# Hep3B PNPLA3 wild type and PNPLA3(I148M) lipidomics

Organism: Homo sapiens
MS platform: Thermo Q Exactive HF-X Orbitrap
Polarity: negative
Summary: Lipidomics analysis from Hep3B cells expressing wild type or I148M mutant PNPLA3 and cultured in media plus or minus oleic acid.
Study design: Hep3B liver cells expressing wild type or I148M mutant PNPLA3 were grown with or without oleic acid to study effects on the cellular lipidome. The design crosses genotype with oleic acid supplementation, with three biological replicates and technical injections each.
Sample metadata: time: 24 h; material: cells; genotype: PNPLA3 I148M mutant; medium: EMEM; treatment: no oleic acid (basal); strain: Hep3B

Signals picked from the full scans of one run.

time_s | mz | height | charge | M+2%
1311 | 566.5600 | 7.0e4 | - | -
1311 | 312.1721 | 6.0e4 | - | -
1311 | 567.5367 | 5.2e4 | - | -
1311 | 803.8231 | 5.1e4 | - | -
1311 | 469.4259 | 4.5e4 | - | -
1311 | 329.2332 | 4.4e4 | - | -
1311 | 326.1875 | 4.3e4 | - | -
1311 | 817.8383 | 3.9e4 | 1 | -
1312 | 334.9973 | 1.9e5 | - | -
1312 | 402.9847 | 1.8e5 | - | -
1312 | 435.8939 | 6.1e4 | - | -
1313 | 552.5444 | 6.4e4 | - | -
1313 | 396.9676 | 4.2e4 | - | -
1313 | 623.5991 | 3.9e4 | - | -
1313 | 240.9285 | 3.8e4 | - | -
1314 | 762.7790 | 4.9e4 | - | -
1314 | 804.5755 | 4.7e4 | - | -
1314 | 595.5676 | 3.7e4 | - | -
1314 | 272.9434 | 3.6e4 | - | -
1315 | 306.9191 | 2.0e5 | - | -
1315 | 470.9721 | 1.4e5 | - | -
1315 | 733.7445 | 1.1e5 | - | -
1315 | 773.6428 | 7.3e4 | 1 | -
1315 | 242.9944 | 7.0e4 | - | -
1315 | 412.3877 | 5.0e4 | - | -
1315 | 437.3999 | 4.5e4 | - | -
1315 | 1013.8769 | 4.1e4 | - | -
1315 | 596.9185 | 3.6e4 | - | -
1316 | 333.9379 | 6.5e4 | - | -
1316 | 401.9254 | 6.0e4 | - | -
1316 | 458.8676 | 3.8e4 | - | -
1316 | 248.9406 | 6.3e4 | - | -
1316 | 248.9694 | 5.6e4 | - | -
1317 | 249.0360 | 8.0e4 | - | -
1317 | 364.8796 | 4.6e4 | - | -
1317 | 546.9266 | 4.3e4 | - | -
1318 | 248.9796 | 4.6e4 | - | -
1318 | 352.9879 | 4.4e4 | - | -
1319 | 204.9699 | 8.9e4 | - | -
1319 | 248.9357 | 4.4e4 | - | -
1320 | 250.9643 | 1.6e5 | - | -
1320 | 430.0691 | 6.2e4 | - | -
1320 | 600.9303 | 4.2e4 | - | -
1320 | 503.9357 | 3.6e4 | - | -
1321 | 248.9722 | 3.2e5 | - | -
1321 | 248.8909 | 9.5e4 | - | -
1321 | 392.9562 | 5.8e4 | - | -
1321 | 250.1085 | 5.5e4 | - | -
1321 | 247.8198 | 5.0e4 | - | -
1322 | 214.4854 | 7.1e4 | - | -
1322 | 460.9434 | 4.3e4 | - | -
1322 | 312.8880 | 3.7e4 | - | -
1323 | 536.8839 | 1.7e5 | - | -
1323 | 280.8983 | 6.8e4 | - | -
1323 | 367.9606 | 6.1e4 | - | -
1323 | 348.9541 | 6.1e4 | - | -
1323 | 512.8786 | 3.7e4 | - | -
1323 | 770.9611 | 3.5e4 | - | -
1323 | 526.8550 | 3.4e4 | - | -
1324 | 504.9364 | 2.8e5 | 1 | -
1324 | 274.9768 | 2.3e5 | - | -
1324 | 569.5148 | 6.0e4 | 1 | -
1324 | 286.0268 | 1.3e5 | - | -
1324 | 273.9805 | 5.8e4 | - | -
1324 | 407.1688 | 5.2e4 | - | -
1324 | 248.9321 | 4.3e4 | - | -
1324 | 566.9010 | 4.0e4 | - | -
1325 | 572.9245 | 6.7e4 | - | -
1325 | 248.9691 | 5.5e4 | - | -
1325 | 369.9649 | 3.8e4 | - | -
1326 | 297.0591 | 3.8e4 | - | -
1326 | 482.3357 | 3.4e4 | - | -
1327 | 410.9515 | 6.2e4 | - | -
1327 | 473.2827 | 6.1e4 | - | -
1327 | 248.9841 | 3.6e4 | - | -
1330 | 244.9005 | 2.0e5 | - | -
1330 | 481.3324 | 9.4e4 | - | -
1331 | 769.5709 | 7.4e4 | 1 | -
1331 | 723.6861 | 6.4e4 | 1 | -
1331 | 777.6341 | 6.2e4 | 1 | -
1331 | 1095.8527 | 6.1e4 | 1 | -
1331 | 839.6189 | 6.0e4 | 1 | 47
1331 | 811.5822 | 4.9e4 | 1 | -
1332 | 859.5876 | 2.1e5 | 1 | 26
1332 | 793.6293 | 1.6e5 | 1 | 15
1332 | 843.5929 | 9.2e4 | 1 | 27
1332 | 696.6582 | 4.3e4 | - | -
1332 | 716.6163 | 4.2e4 | - | -
1335 | 594.5915 | 7.1e4 | - | -
1335 | 214.4866 | 7.0e4 | - | -
1335 | 692.8560 | 3.6e4 | - | -
1336 | 425.4001 | 2.6e5 | - | -
1336 | 374.9066 | 1.6e5 | - | -
1336 | 607.6036 | 1.2e5 | - | -
1336 | 498.1532 | 7.9e4 | - | -
1336 | 511.4733 | 7.1e4 | - | -
1336 | 734.7483 | 7.1e4 | - | -
1336 | 789.8067 | 7.0e4 | 1 | -
1336 | 775.7916 | 6.5e4 | 1 | -
1336 | 803.8223 | 6.1e4 | 1 | -
1336 | 242.9944 | 5.9e4 | - | -
1336 | 469.9131 | 5.7e4 | - | -
1336 | 528.9310 | 5.6e4 | - | -
1336 | 580.5759 | 5.4e4 | - | -
1336 | 720.7322 | 4.7e4 | - | -
1336 | 845.8701 | 4.5e4 | - | -
1336 | 553.5021 | 4.0e4 | - | -
1336 | 795.7808 | 3.8e4 | - | -
1336 | 437.3998 | 3.7e4 | - | -
1336 | 537.9010 | 3.7e4 | - | -
1336 | 767.7503 | 3.6e4 | - | -
1336 | 225.8970 | 3.6e4 | - | -
1336 | 831.8543 | 3.4e4 | - | -
1337 | 496.4818 | 1.1e5 | - | -
1337 | 510.8815 | 9.9e4 | - | -
1337 | 578.8688 | 8.4e4 | - | -
1337 | 747.7602 | 8.2e4 | - | -
1337 | 296.8930 | 7.9e4 | - | -
1337 | 541.4644 | 6.1e4 | - | -
1337 | 280.8983 | 5.6e4 | - | -
1337 | 398.3721 | 5.4e4 | - | -
1337 | 539.5048 | 5.2e4 | - | -
1337 | 762.7793 | 4.9e4 | - | -
1337 | 465.4310 | 4.5e4 | - | -
1337 | 664.6697 | 4.2e4 | - | -
1337 | 832.8582 | 3.9e4 | - | -
1337 | 460.1183 | 3.5e4 | - | -
1337 | 507.4782 | 3.5e4 | - | -
1338 | 248.8916 | 6.6e4 | - | -
1338 | 265.1479 | 4.1e4 | - | -
1338 | 859.8858 | 3.8e4 | - | -
1338 | 554.9335 | 3.7e4 | - | -
1339 | 860.5908 | 1.0e5 | 1 | -
1339 | 799.6092 | 3.8e4 | - | -
1340 | 688.9570 | 4.2e4 | - | -
1342 | 248.9723 | 2.9e5 | - | -
1342 | 226.9646 | 4.8e4 | - | -
1342 | 444.8910 | 3.9e4 | - | -
1343 | 538.9596 | 1.2e5 | - | -
1343 | 624.8681 | 4.6e4 | - | -
1343 | 484.4453 | 4.6e4 | - | -
1343 | 742.9224 | 4.6e4 | - | -
1343 | 439.8883 | 3.6e4 | - | -
1343 | 503.8817 | 3.5e4 | - | -
1343 | 355.3220 | 3.4e4 | - | -
1344 | 397.3686 | 1.8e5 | - | -
1344 | 442.8938 | 1.4e5 | - | -
1344 | 411.3844 | 1.4e5 | - | -
1344 | 455.4106 | 8.9e4 | - | -
1344 | 606.9473 | 8.8e4 | - | -
1344 | 486.9966 | 8.4e4 | - | -
1344 | 615.5026 | 4.4e4 | - | -
1344 | 240.9286 | 4.0e4 | - | -
1344 | 243.9531 | 3.9e4 | - | -
1344 | 595.5682 | 3.8e4 | - | -
1344 | 373.0499 | 3.6e4 | - | -
1345 | 241.9960 | 2.2e5 | - | -
1345 | 242.1760 | 6.2e4 | - | -
1345 | 376.9037 | 5.4e4 | - | -
1345 | 569.4953 | 5.2e4 | - | -
1345 | 497.4579 | 4.0e4 | - | -
1345 | 248.9844 | 3.8e4 | - | -
1346 | 674.9346 | 7.6e4 | - | -
1346 | 368.8898 | 3.4e4 | - | -
1349 | 239.1287 | 4.4e4 | - | -
1349 | 714.8444 | 4.0e4 | - | -
1357 | 248.8909 | 4.3e4 | - | -
1361 | 825.6328 | 3.6e4 | - | -
1365 | 248.9724 | 2.5e5 | - | -
1367 | 249.0339 | 7.6e4 | - | -
1367 | 728.6032 | 6.2e4 | - | -
1367 | 250.1089 | 5.1e4 | - | -
1367 | 299.9797 | 4.0e4 | - | -
1368 | 248.8882 | 8.5e4 | - | -
1368 | 249.0366 | 5.1e4 | - | -
1368 | 229.0899 | 4.4e4 | - | -
1369 | 640.9115 | 4.1e4 | - | -
1369 | 779.7484 | 4.0e4 | - | -
1374 | 795.6350 | 3.6e4 | - | -
1377 | 695.6557 | 9.1e4 | - | -
1377 | 627.5398 | 3.5e4 | - | -
1380 | 764.6077 | 4.2e4 | - | -
1381 | 841.6268 | 3.5e4 | - | -
1382 | 723.6861 | 6.1e4 | - | -
1382 | 781.6077 | 4.5e4 | - | -
1384 | 678.5473 | 3.9e4 | - | -
1386 | 795.5876 | 4.8e4 | - | -
1388 | 795.6348 | 3.6e4 | - | -
1389 | 499.4183 | 4.2e4 | - | -
1390 | 645.1501 | 3.4e4 | - | -
1392 | 823.6245 | 3.5e4 | - | -
1394 | 711.6542 | 3.5e4 | - | -
1395 | 857.5727 | 3.6e4 | - | -
1395 | 658.4778 | 3.5e4 | - | -
1396 | 744.5989 | 1.1e5 | - | -
1397 | 542.4865 | 4.6e4 | - | -
1397 | 845.5970 | 4.5e4 | - | -
1398 | 710.6497 | 1.4e5 | - | -
1398 | 667.6254 | 1.1e5 | - | -
1398 | 443.3728 | 3.4e4 | - | -
1399 | 581.5276 | 1.6e5 | - | -
1400 | 248.9724 | 2.6e5 | - | -
1400 | 702.5874 | 1.7e5 | - | -
1400 | 383.3531 | 7.2e4 | - | -
1400 | 248.8898 | 6.3e4 | - | -
1400 | 248.9692 | 4.0e4 | - | -
1400 | 650.6541 | 4.0e4 | - | -
1400 | 810.9098 | 3.8e4 | - | -
1401 | 528.4701 | 2.0e5 | - | -
1401 | 241.9960 | 1.3e5 | - | -
1401 | 440.4189 | 1.1e5 | - | -
1401 | 296.8928 | 6.1e4 | - | -
1401 | 691.6977 | 4.4e4 | - | -
1401 | 493.4627 | 3.6e4 | - | -
1401 | 257.1759 | 3.4e4 | - | -
1402 | 727.6004 | 1.1e5 | - | -
1402 | 249.0343 | 9.4e4 | - | -
1402 | 248.9450 | 7.9e4 | - | -
1402 | 295.9509 | 6.6e4 | - | -
1402 | 646.8566 | 6.2e4 | - | -
1402 | 637.5900 | 6.0e4 | 1 | -
1402 | 498.1532 | 5.6e4 | - | -
1402 | 248.9797 | 3.9e4 | - | -
1402 | 511.5000 | 3.8e4 | - | -
1402 | 594.8428 | 3.5e4 | - | -
1403 | 248.9481 | 8.1e4 | - | -
1403 | 242.9945 | 7.0e4 | - | -
1403 | 608.6070 | 4.2e4 | - | -
1403 | 859.8841 | 4.0e4 | - | -
1403 | 486.0029 | 3.9e4 | - | -
1403 | 204.0410 | 3.8e4 | - | -
1403 | 231.9854 | 3.6e4 | - | -
1404 | 609.5584 | 1.8e5 | 1 | -
1404 | 713.6204 | 1.8e5 | - | -
1404 | 204.9700 | 6.8e4 | - | -
1405 | 485.4198 | 1.2e5 | - | -
1405 | 214.4842 | 8.5e4 | - | -
1405 | 557.5028 | 5.1e4 | - | -
1405 | 277.1445 | 4.7e4 | - | -
1405 | 599.5081 | 4.4e4 | - | -
1405 | 297.0590 | 4.1e4 | - | -
1405 | 621.4750 | 4.0e4 | - | -
1405 | 688.9572 | 3.9e4 | - | -
1405 | 723.6267 | 3.7e4 | - | -
1406 | 583.5309 | 2.9e5 | 1 | -
1406 | 245.9835 | 3.9e4 | - | -
1406 | 441.3948 | 3.7e4 | - | -
1408 | 640.5956 | 7.0e4 | - | -
1408 | 738.5830 | 5.5e4 | - | -
1409 | 469.9129 | 3.7e4 | - | -
1409 | 330.0362 | 3.5e4 | - | -
1410 | 625.5779 | 4.3e4 | - | -
1411 | 214.4879 | 4.8e4 | - | -
1415 | 582.5306 | 6.9e4 | - | -
1415 | 570.5180 | 3.6e4 | - | -
1416 | 1029.8725 | 1.0e5 | - | -
1416 | 513.4334 | 4.8e4 | - | -
1416 | 804.5762 | 3.5e4 | - | -
1417 | 1008.9003 | 3.9e4 | - | -
1418 | 525.4706 | 5.4e4 | - | -
1418 | 770.9608 | 3.7e4 | - | -
1418 | 486.0022 | 3.6e4 | - | -
1419 | 751.7166 | 5.4e4 | - | -
1419 | 471.3871 | 4.9e4 | - | -
1419 | 569.4946 | 3.8e4 | - | -
1420 | 1007.8977 | 5.1e4 | - | -
1420 | 717.6112 | 4.3e4 | - | -
1421 | 569.5153 | 8.1e4 | - | -
1421 | 471.4041 | 7.3e4 | - | -
1421 | 229.1079 | 3.9e4 | - | -
1422 | 248.9725 | 2.8e5 | - | -
1422 | 1011.8710 | 1.1e5 | - | -
1422 | 1079.8580 | 3.9e4 | - | -
1423 | 299.9797 | 3.5e4 | - | -
1424 | 213.9105 | 6.9e4 | - | -
1424 | 469.9131 | 3.8e4 | - | -
1425 | 612.5652 | 9.3e4 | - | -
1425 | 770.5745 | 7.3e4 | - | -
1426 | 823.6234 | 3.6e4 | - | -
1427 | 529.4717 | 4.3e4 | - | -
1428 | 857.5721 | 3.4e4 | - | -
1428 | 845.5977 | 7.3e4 | - | -
1430 | 437.4000 | 3.5e4 | - | -
1431 | 811.5820 | 9.2e4 | - | -
1431 | 810.9095 | 3.5e4 | - | -
1432 | 839.6186 | 1.2e5 | - | -
1432 | 1142.8456 | 3.4e4 | - | -
1433 | 1097.8594 | 3.4e4 | - | -
1434 | 778.6374 | 6.4e4 | - | -
1435 | 769.5701 | 1.4e5 | - | -
1436 | 412.3878 | 3.7e4 | - | -
1436 | 1044.8566 | 3.6e4 | - | -
1438 | 484.4454 | 3.6e4 | - | -
1438 | 782.8313 | 3.5e4 | - | -
1438 | 214.4864 | 7.2e4 | - | -
1441 | 758.6502 | 5.3e4 | - | -
1441 | 681.6152 | 5.3e4 | - | -
1441 | 248.9483 | 4.2e4 | - | -
1441 | 493.4628 | 3.9e4 | - | -
1441 | 686.5922 | 3.8e4 | - | -
1442 | 456.4142 | 3.7e4 | - | -
1442 | 566.9015 | 3.4e4 | - | -
1443 | 249.0303 | 4.5e4 | - | -
1443 | 816.6068 | 3.6e4 | - | -
1444 | 541.4848 | 1.0e5 | - | -
1444 | 300.9197 | 3.4e4 | - | -
1445 | 1013.8779 | 3.6e4 | - | -
1446 | 214.4845 | 7.3e4 | - | -
1446 | 615.5030 | 3.8e4 | - | -
1447 | 816.5657 | 4.3e4 | - | -
1447 | 210.9160 | 3.9e4 | - | -
1448 | 719.5865 | 1.3e5 | - | -
1449 | 861.5924 | 1.2e5 | 1 | -
1450 | 457.3883 | 7.9e4 | - | -
1450 | 812.5853 | 6.4e4 | - | -
1451 | 774.6445 | 4.7e4 | - | -
1451 | 825.6322 | 4.1e4 | - | -
1452 | 841.6268 | 5.2e4 | - | -
1452 | 795.6345 | 5.2e4 | - | -
1453 | 655.5710 | 3.8e4 | - | -
1453 | 771.5773 | 3.7e4 | - | -
1454 | 781.6080 | 5.5e4 | - | -
1455 | 777.6342 | 1.3e5 | - | -
1455 | 677.5437 | 6.3e4 | - | -
1456 | 597.5465 | 5.0e4 | - | -
1456 | 800.6122 | 3.8e4 | - | -
1457 | 556.5019 | 1.7e5 | - | -
1457 | 1008.9015 | 3.7e4 | - | -
1457 | 693.6521 | 3.7e4 | - | -
1460 | 709.6464 | 2.8e5 | - | -
1460 | 611.5624 | 2.3e5 | - | -
1460 | 513.4519 | 1.2e5 | 1 | -
1460 | 748.6190 | 8.1e4 | - | -
1460 | 668.6264 | 5.8e4 | - | -
1460 | 248.9482 | 4.4e4 | - | -
1460 | 585.5345 | 3.5e4 | - | -
1461 | 639.5941 | 1.5e5 | - | -
1461 | 500.4388 | 1.4e5 | - | -
1461 | 369.3373 | 5.6e4 | - | -
1461 | 229.0899 | 4.0e4 | - | -
1462 | 214.4844 | 7.5e4 | - | -
1462 | 248.9450 | 6.5e4 | - | -
1462 | 732.6250 | 5.9e4 | - | -
1462 | 696.6580 | 4.9e4 | - | -
1462 | 741.5691 | 3.9e4 | - | -
1462 | 705.7133 | 3.6e4 | - | -
1463 | 685.5885 | 6.1e4 | - | -
1463 | 248.8860 | 5.3e4 | - | -
1464 | 743.5955 | 1.9e5 | - | -
1464 | 486.4228 | 5.7e4 | - | -
1464 | 248.9725 | 2.7e5 | - | -
1464 | 757.6464 | 9.1e4 | - | -
1464 | 685.5058 | 5.9e4 | - | -
1464 | 761.6045 | 5.5e4 | - | -
1464 | 364.8797 | 3.8e4 | - | -
1464 | 1030.8717 | 3.4e4 | - | -
1465 | 726.6451 | 2.8e5 | - | -
1465 | 204.0410 | 4.9e4 | - | -
1465 | 330.0362 | 3.7e4 | - | -
1465 | 458.3913 | 3.4e4 | - | -
1466 | 249.0342 | 4.3e4 | - | -
1467 | 1095.8532 | 1.3e5 | - | -
1467 | 622.6225 | 3.9e4 | - | -
1468 | 727.6482 | 8.5e4 | - | -
1468 | 570.5179 | 3.9e4 | - | -
1469 | 593.4430 | 4.1e4 | - | -
1471 | 735.5819 | 2.9e5 | - | -
1471 | 1141.8431 | 4.6e4 | - | -
1471 | 857.5720 | 3.4e4 | - | -
1472 | 793.6293 | 2.8e5 | - | -
1472 | 649.5120 | 5.9e4 | 1 | -
1473 | 497.4396 | 4.2e4 | - | -
1473 | 721.5859 | 5.6e4 | - | -
1474 | 469.4260 | 3.5e4 | - | -
1475 | 815.6043 | 1.7e5 | - | -
1475 | 715.6130 | 8.6e4 | - | -
1475 | 625.5783 | 4.5e4 | - | -
1476 | 1079.8584 | 4.7e4 | - | -
1476 | 673.4791 | 3.9e4 | - | -
1477 | 657.4745 | 7.0e4 | 1 | -
1477 | 782.6110 | 3.6e4 | - | -
1478 | 795.5878 | 5.4e4 | - | -
1478 | 815.5624 | 4.3e4 | - | -
1478 | 724.6893 | 4.1e4 | - | -
1479 | 794.6325 | 1.5e5 | - | -
1479 | 763.6044 | 1.2e5 | - | -
1479 | 569.4947 | 4.1e4 | - | -
1480 | 462.3226 | 6.9e4 | - | -
1481 | 823.6235 | 4.2e4 | - | -
1482 | 743.6324 | 4.3e4 | - | -
1482 | 714.8448 | 3.6e4 | - | -
1482 | 248.8897 | 4.6e4 | - | -
1482 | 659.4539 | 3.7e4 | - | -
1483 | 714.6238 | 1.0e5 | - | -
1483 | 711.6543 | 3.7e4 | - | -
1484 | 713.5373 | 4.7e4 | - | -
1485 | 1097.8597 | 3.9e4 | - | -
1486 | 736.5853 | 1.4e5 | - | -
1488 | 1012.8744 | 7.5e4 | - | -
1488 | 227.9816 | 4.8e4 | - | -
